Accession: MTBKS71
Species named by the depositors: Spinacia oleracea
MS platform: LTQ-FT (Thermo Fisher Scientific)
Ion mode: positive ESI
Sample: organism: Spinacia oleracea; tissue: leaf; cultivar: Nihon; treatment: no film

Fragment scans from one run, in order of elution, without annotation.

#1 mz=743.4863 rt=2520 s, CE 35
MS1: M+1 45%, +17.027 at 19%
strong (>30%): 571.4229
medium (5-30%): 725.0738 694.5491 693.4374 679.9096 656.0303 611.3967 608.3102 607.3286 448.3034
weak (<5%): 684.3710 683.5762 645.0652 606.2286

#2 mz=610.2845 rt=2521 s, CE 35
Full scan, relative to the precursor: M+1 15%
strong (>30%): 448.1909 397.2139
medium (5-30%): 578.3250 577.2346 449.2968 436.1497 398.1975 368.1374 366.1896 365.2222 236.1646 195.1353
weak (<5%): 592.2352 348.2773

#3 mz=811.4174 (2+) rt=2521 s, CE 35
strong (>30%): 736.5139 680.4893 679.7462
medium (5-30%): 1222.4736 1221.4546 1165.5127 1164.4817 1065.4314 793.1740 788.3790 787.7236 737.3901 722.6303 665.9780

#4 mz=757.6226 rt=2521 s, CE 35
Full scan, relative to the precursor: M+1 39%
strong (>30%): 739.3851
weak (<5%): 616.2730 556.4955 337.3727

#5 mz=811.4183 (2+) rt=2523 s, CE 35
strong (>30%): 736.5223 680.4640 679.7454
medium (5-30%): 1222.4658 1221.4419 1165.4585 1164.4258 1065.3916 793.1749 788.5090 737.3747 723.0274 722.3257 666.0436

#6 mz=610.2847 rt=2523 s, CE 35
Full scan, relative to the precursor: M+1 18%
strong (>30%): 448.1503 397.2121
medium (5-30%): 578.2071 577.1870 449.2608 436.1791 398.2936 368.1562 365.1296 236.1138 195.0985
weak (<5%): 591.3010 366.1719 174.1740

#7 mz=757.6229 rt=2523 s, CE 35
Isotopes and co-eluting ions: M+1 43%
strong (>30%): 739.3016
medium (5-30%): 680.1924 556.4719
weak (<5%): 613.3580 520.7739

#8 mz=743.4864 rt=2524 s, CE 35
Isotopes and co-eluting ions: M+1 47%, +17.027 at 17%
strong (>30%): 571.4189
medium (5-30%): 724.9156 722.9429 694.0733 693.4167 683.9833 656.0413 607.3823 602.2253 335.3002
weak (<5%): 694.7233 657.3156 608.3548 333.2664

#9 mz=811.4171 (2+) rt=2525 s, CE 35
strong (>30%): 736.5806 680.0654
medium (5-30%): 1222.5312 1221.4557 1165.4105 1164.4138 1066.3401 1065.3452 788.1168 737.4573 723.0160 680.9128 666.5459 665.8751

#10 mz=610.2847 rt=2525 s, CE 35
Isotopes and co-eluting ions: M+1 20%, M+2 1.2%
strong (>30%): 448.1810 397.1680
medium (5-30%): 578.3185 577.2518 449.2958 436.2079 398.1854 368.1547 366.1724 365.1851 236.2264 195.1231
weak (<5%): 348.0469 174.2009

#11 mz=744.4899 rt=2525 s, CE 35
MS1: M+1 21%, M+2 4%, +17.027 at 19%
strong (>30%): 572.2766
medium (5-30%): 726.1595 716.9094 693.0744 684.7589 681.5677 674.0037 665.9720 656.5545 603.3320 590.0809 466.0033 334.2069 277.0413

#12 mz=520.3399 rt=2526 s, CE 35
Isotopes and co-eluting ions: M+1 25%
strong (>30%): 502.3053 184.0870
